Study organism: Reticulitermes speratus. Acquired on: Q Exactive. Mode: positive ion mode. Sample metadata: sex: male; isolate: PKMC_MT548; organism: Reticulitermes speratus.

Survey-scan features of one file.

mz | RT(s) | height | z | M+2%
658.5111 | 1437 | 2.2e4 | - | -
304.3023 | 1438 | 2.5e4 | - | -
348.9218 | 1438 | 2.4e4 | - | -
282.2790 | 1440 | 2.5e4 | - | -
365.8666 | 1440 | 2.1e4 | - | -
324.3259 | 1443 | 4.7e4 | - | -
816.6410 | 1444 | 5.2e4 | 1 | -
513.8424 | 1444 | 2.6e4 | - | -
241.2036 | 1444 | 2.3e4 | - | -
394.3527 | 1444 | 2.2e4 | - | -
828.5165 | 1447 | 2.3e4 | - | -
380.9485 | 1447 | 2.2e4 | - | -
465.1446 | 1447 | 2.2e4 | - | -
291.9905 | 1447 | 2.2e4 | - | -
241.2161 | 1447 | 2.1e4 | - | -
477.4417 | 1449 | 5.0e4 | - | -
676.2981 | 1449 | 2.5e4 | - | -
532.4207 | 1451 | 6.0e4 | - | -
305.2423 | 1451 | 2.2e4 | - | -
304.2299 | 1453 | 4.7e4 | - | -
330.9158 | 1453 | 3.5e4 | - | -
332.9595 | 1453 | 2.6e4 | - | -
565.3630 | 1453 | 2.3e4 | - | -
387.9522 | 1455 | 2.1e4 | - | -
274.2740 | 1455 | 2.1e4 | - | -
784.4903 | 1457 | 2.9e4 | - | -
772.6152 | 1458 | 6.0e4 | - | -
256.2270 | 1458 | 4.4e4 | - | -
437.3452 | 1458 | 2.5e4 | - | -
443.2558 | 1458 | 2.4e4 | - | -
267.0088 | 1458 | 2.3e4 | - | -
833.2415 | 1460 | 2.4e4 | - | -
321.2060 | 1460 | 2.4e4 | - | -
272.2219 | 1460 | 2.1e4 | - | -
293.8840 | 1461 | 2.3e4 | - | -
642.4941 | 1461 | 2.2e4 | - | -
235.1904 | 1461 | 2.2e4 | - | -
422.3993 | 1462 | 2.9e4 | - | -
441.8884 | 1467 | 2.2e4 | - | -
405.3000 | 1469 | 7.6e4 | 1 | -
728.5890 | 1471 | 5.1e4 | - | -
609.3889 | 1472 | 3.8e4 | - | -
716.5678 | 1472 | 2.8e4 | - | -
315.1414 | 1472 | 2.2e4 | - | -
252.1467 | 1472 | 2.1e4 | - | -
531.4501 | 1474 | 8.9e4 | 1 | -
547.4237 | 1474 | 8.0e4 | 1 | -
383.3312 | 1476 | 2.6e4 | - | -
385.3679 | 1476 | 2.5e4 | - | -
262.0691 | 1476 | 2.4e4 | - | -
552.4740 | 1477 | 5.2e4 | - | -
546.4370 | 1477 | 3.1e4 | - | -
338.9072 | 1477 | 2.7e4 | - | -
264.9760 | 1477 | 2.3e4 | - | -
303.1145 | 1479 | 2.6e4 | - | -
519.4891 | 1480 | 3.7e4 | - | -
326.2952 | 1480 | 2.9e4 | - | -
450.3945 | 1480 | 2.1e4 | - | -
367.3572 | 1484 | 2.4e4 | - | -
628.5151 | 1485 | 4.1e4 | - | -
294.8671 | 1485 | 2.9e4 | - | -
653.4152 | 1485 | 2.5e4 | - | -
326.9961 | 1487 | 2.4e4 | - | -
684.5628 | 1488 | 6.5e4 | - | -
512.3309 | 1490 | 3.1e4 | - | -
761.2208 | 1490 | 2.5e4 | - | -
371.1675 | 1490 | 2.1e4 | - | -
492.4414 | 1492 | 4.9e4 | - | -
672.5410 | 1492 | 4.3e4 | - | -
409.2713 | 1492 | 4.0e4 | - | -
493.4447 | 1492 | 2.7e4 | - | -
434.8533 | 1492 | 2.7e4 | - | -
383.3519 | 1493 | 7.3e4 | - | -
672.5048 | 1493 | 3.4e4 | 1 | -
241.2036 | 1493 | 2.1e4 | - | -
345.0180 | 1495 | 3.5e4 | - | -
400.3786 | 1496 | 5.4e4 | - | -
357.2358 | 1496 | 4.2e4 | - | -
312.3260 | 1496 | 3.4e4 | - | -
441.8886 | 1496 | 2.8e4 | - | -
304.2715 | 1496 | 2.1e4 | - | -
546.4368 | 1497 | 6.4e4 | - | -
336.3262 | 1501 | 4.0e4 | - | -
598.4682 | 1501 | 3.0e4 | - | -
833.2416 | 1501 | 2.3e4 | - | -
621.3106 | 1503 | 9.1e4 | 1 | -
640.5361 | 1503 | 6.1e4 | - | -
304.2665 | 1503 | 5.4e4 | - | -
584.4886 | 1503 | 4.3e4 | - | -
432.2805 | 1503 | 2.2e4 | - | -
643.2927 | 1505 | 4.3e4 | - | -
386.2537 | 1505 | 2.2e4 | - | -
241.1223 | 1506 | 2.6e4 | - | -
505.4729 | 1506 | 2.6e4 | - | -
304.3073 | 1508 | 2.7e4 | - | -
252.8821 | 1508 | 2.4e4 | - | -
348.9217 | 1510 | 2.7e4 | - | -
361.9129 | 1512 | 2.5e4 | - | -
315.1414 | 1512 | 2.1e4 | - | -
429.3726 | 1513 | 5.7e4 | - | -
